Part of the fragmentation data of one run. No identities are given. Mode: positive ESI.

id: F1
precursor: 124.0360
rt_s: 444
mz_array: [90.999, 124.036]
intensity_array: [21, 100]

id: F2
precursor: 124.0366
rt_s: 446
mz_array: [119.956, 124.037]
intensity_array: [18, 100]

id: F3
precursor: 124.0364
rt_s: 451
mz_array: [123.056, 123.083, 124.038, 124.085]
intensity_array: [10, 9, 10, 100]

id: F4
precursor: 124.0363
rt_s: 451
mz_array: [106.014, 124.033]
intensity_array: [38, 100]

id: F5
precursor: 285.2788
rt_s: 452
mz_array: [75.042, 85.100, 89.061, 97.064, 97.105, 111.119, 158.065, 165.126, 185.187, 210.866, 243.127, 243.223, 263.895, 285.280]
intensity_array: [9, 11, 15, 12, 14, 10, 15, 12, 11, 19, 11, 16, 12, 100]

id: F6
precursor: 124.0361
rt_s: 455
mz_array: [123.079, 123.094, 124.036, 124.087]
intensity_array: [5, 13, 19, 100]

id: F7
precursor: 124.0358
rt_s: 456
mz_array: [106.012, 124.036]
intensity_array: [59, 100]

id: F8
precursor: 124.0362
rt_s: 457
mz_array: [83.065, 97.008, 124.035]
intensity_array: [26, 24, 100]

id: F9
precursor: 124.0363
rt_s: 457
mz_array: [97.005, 122.083, 124.037]
intensity_array: [16, 20, 100]

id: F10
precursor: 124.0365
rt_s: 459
mz_array: [123.079, 124.037, 124.087]
intensity_array: [4, 27, 100]

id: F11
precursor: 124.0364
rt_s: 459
mz_array: [88.007, 89.000, 124.038]
intensity_array: [17, 33, 100]

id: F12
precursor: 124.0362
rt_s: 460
mz_array: [97.010, 110.022, 124.037]
intensity_array: [23, 26, 100]

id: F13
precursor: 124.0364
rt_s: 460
mz_array: [80.049, 83.060, 108.050, 124.037]
intensity_array: [21, 17, 15, 100]

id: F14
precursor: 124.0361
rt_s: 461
mz_array: [83.064, 124.037]
intensity_array: [45, 100]

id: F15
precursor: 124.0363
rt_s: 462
mz_array: [106.020, 124.037]
intensity_array: [27, 100]

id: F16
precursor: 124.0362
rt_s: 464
mz_array: [123.081, 123.965, 124.037, 124.087]
intensity_array: [7, 5, 34, 100]

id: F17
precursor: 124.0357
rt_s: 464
mz_array: [123.094, 124.038, 124.086]
intensity_array: [19, 21, 100]

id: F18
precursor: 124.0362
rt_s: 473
mz_array: [123.091, 124.030, 124.054, 124.086]
intensity_array: [11, 11, 5, 100]

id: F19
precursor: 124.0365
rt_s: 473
mz_array: [123.051, 123.087, 123.119, 124.035, 124.087]
intensity_array: [6, 12, 8, 51, 100]

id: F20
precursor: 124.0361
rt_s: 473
mz_array: [97.009, 124.037]
intensity_array: [23, 100]

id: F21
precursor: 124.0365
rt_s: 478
mz_array: [84.044, 124.039]
intensity_array: [36, 100]

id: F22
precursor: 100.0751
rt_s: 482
mz_array: [97.010, 100.075]
intensity_array: [33, 100]

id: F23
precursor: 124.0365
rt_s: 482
mz_array: [79.043, 124.036]
intensity_array: [27, 100]

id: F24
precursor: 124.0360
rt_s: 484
mz_array: [83.057, 124.038]
intensity_array: [28, 100]

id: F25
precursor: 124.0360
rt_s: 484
mz_array: [83.066, 101.011, 108.009, 124.036]
intensity_array: [15, 14, 26, 100]

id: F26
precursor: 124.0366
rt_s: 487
mz_array: [83.065, 124.036]
intensity_array: [24, 100]

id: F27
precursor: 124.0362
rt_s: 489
mz_array: [123.077, 124.034, 124.085]
intensity_array: [10, 44, 100]

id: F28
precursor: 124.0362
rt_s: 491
mz_array: [83.062, 109.012, 113.037, 124.034]
intensity_array: [12, 24, 23, 100]

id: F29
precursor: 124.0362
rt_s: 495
mz_array: [123.091, 123.922, 123.952, 123.964, 124.034, 124.087, 124.166]
intensity_array: [5, 3, 2, 3, 27, 100, 2]

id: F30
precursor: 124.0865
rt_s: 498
mz_array: [83.061, 124.086]
intensity_array: [8, 100]

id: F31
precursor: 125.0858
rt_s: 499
mz_array: [84.060, 108.022, 125.087]
intensity_array: [100, 75, 83]

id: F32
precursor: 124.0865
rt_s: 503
mz_array: [107.060, 124.087]
intensity_array: [7, 100]

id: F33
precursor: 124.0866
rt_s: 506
mz_array: [123.091, 124.033, 124.087]
intensity_array: [7, 14, 100]

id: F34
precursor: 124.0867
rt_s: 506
mz_array: [83.057, 124.087]
intensity_array: [3, 100]

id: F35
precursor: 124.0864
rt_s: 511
mz_array: [123.084, 124.034, 124.087]
intensity_array: [20, 11, 100]

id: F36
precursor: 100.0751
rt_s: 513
mz_array: [97.008, 100.075]
intensity_array: [19, 100]

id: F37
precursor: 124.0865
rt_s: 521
mz_array: [99.515, 124.086]
intensity_array: [5, 100]

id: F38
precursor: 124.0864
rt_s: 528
mz_array: [123.063, 123.089, 123.965, 124.036, 124.086]
intensity_array: [2, 7, 4, 11, 100]

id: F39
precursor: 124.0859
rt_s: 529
mz_array: [83.060, 95.081, 112.039, 124.087]
intensity_array: [5, 2, 2, 100]

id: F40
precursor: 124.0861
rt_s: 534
mz_array: [123.048, 123.080, 123.097, 124.018, 124.037, 124.087]
intensity_array: [2, 4, 11, 4, 11, 100]

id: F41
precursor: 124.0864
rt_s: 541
mz_array: [83.057, 124.087]
intensity_array: [3, 100]

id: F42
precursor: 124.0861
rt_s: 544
mz_array: [83.061, 84.056, 124.086]
intensity_array: [13, 5, 100]

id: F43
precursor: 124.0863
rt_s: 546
mz_array: [84.044, 124.086]
intensity_array: [4, 100]

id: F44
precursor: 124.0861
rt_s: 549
mz_array: [82.069, 83.059, 96.045, 106.147, 124.086]
intensity_array: [2, 3, 2, 2, 100]

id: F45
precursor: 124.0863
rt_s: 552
mz_array: [83.061, 124.086]
intensity_array: [3, 100]

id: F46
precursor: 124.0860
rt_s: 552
mz_array: [83.060, 124.087]
intensity_array: [6, 100]

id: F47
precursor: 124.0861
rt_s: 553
mz_array: [83.059, 124.086]
intensity_array: [5, 100]

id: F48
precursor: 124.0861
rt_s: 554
mz_array: [83.060, 124.086]
intensity_array: [6, 100]

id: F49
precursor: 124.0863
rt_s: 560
mz_array: [79.052, 124.087]
intensity_array: [2, 100]

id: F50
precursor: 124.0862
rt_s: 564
mz_array: [83.065, 124.087]
intensity_array: [3, 100]

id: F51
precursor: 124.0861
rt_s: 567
mz_array: [84.055, 92.056, 124.086]
intensity_array: [2, 2, 100]

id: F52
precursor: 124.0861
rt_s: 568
mz_array: [123.090, 124.036, 124.086, 124.114]
intensity_array: [10, 14, 100, 5]

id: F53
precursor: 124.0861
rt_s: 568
mz_array: [83.043, 83.065, 96.042, 97.009, 124.086]
intensity_array: [5, 2, 3, 4, 100]

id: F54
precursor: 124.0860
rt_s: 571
mz_array: [123.083, 123.960, 124.036, 124.087]
intensity_array: [4, 4, 16, 100]

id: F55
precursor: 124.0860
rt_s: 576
mz_array: [83.052, 97.985, 124.086]
intensity_array: [7, 7, 100]

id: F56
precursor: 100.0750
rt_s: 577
mz_array: [85.028, 97.010, 100.077]
intensity_array: [8, 15, 100]

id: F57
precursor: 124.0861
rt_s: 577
mz_array: [83.067, 122.023, 124.085]
intensity_array: [5, 7, 100]

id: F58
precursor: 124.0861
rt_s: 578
mz_array: [83.059, 124.086]
intensity_array: [10, 100]

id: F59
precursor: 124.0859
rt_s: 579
mz_array: [83.062, 84.040, 107.059, 124.086]
intensity_array: [6, 3, 2, 100]

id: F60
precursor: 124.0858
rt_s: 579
mz_array: [123.085, 124.087]
intensity_array: [10, 100]

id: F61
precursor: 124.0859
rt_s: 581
mz_array: [123.089, 124.036, 124.086]
intensity_array: [6, 21, 100]

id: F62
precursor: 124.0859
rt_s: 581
mz_array: [83.059, 124.086]
intensity_array: [4, 100]

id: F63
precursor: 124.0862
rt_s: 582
mz_array: [84.046, 124.086]
intensity_array: [5, 100]

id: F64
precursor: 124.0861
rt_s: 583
mz_array: [85.043, 124.085]
intensity_array: [5, 100]

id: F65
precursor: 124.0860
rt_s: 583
mz_array: [83.062, 84.040, 124.087]
intensity_array: [4, 2, 100]

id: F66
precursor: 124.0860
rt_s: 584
mz_array: [95.085, 124.086]
intensity_array: [4, 100]

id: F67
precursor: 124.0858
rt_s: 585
mz_array: [83.059, 124.087]
intensity_array: [5, 100]

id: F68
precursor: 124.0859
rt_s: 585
mz_array: [83.058, 84.042, 124.086]
intensity_array: [4, 3, 100]

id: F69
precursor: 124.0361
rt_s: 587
mz_array: [83.062, 115.956]
intensity_array: [84, 100]

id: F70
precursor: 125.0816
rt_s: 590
mz_array: [85.074, 125.079]
intensity_array: [24, 100]

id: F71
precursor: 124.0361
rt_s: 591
mz_array: [109.027, 114.979, 124.038]
intensity_array: [20, 40, 100]

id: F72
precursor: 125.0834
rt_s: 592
mz_array: [84.047, 84.082, 123.053, 125.081]
intensity_array: [12, 12, 9, 100]

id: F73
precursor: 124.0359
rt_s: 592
mz_array: [97.073, 124.036]
intensity_array: [100, 89]

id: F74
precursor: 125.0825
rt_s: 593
mz_array: [82.941, 107.053, 125.083]
intensity_array: [7, 10, 100]

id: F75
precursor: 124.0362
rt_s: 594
mz_array: [83.061, 124.035]
intensity_array: [33, 100]

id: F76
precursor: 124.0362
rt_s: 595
mz_array: [83.058, 84.042, 124.034]
intensity_array: [69, 38, 100]

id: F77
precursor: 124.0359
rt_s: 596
mz_array: [83.060, 107.055, 124.037]
intensity_array: [73, 73, 100]

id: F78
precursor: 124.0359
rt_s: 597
mz_array: [123.087, 124.036, 124.085]
intensity_array: [11, 12, 100]

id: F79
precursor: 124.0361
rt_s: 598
mz_array: [123.089, 124.037, 124.086]
intensity_array: [10, 21, 100]

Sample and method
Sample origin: Homo sapiens
Acquired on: maXis
Sample: method: reverse phase C18, ESI positive, maXis II; extract: methanol-water (1:1); material: feces; clinical group: healthy
Study: twin study
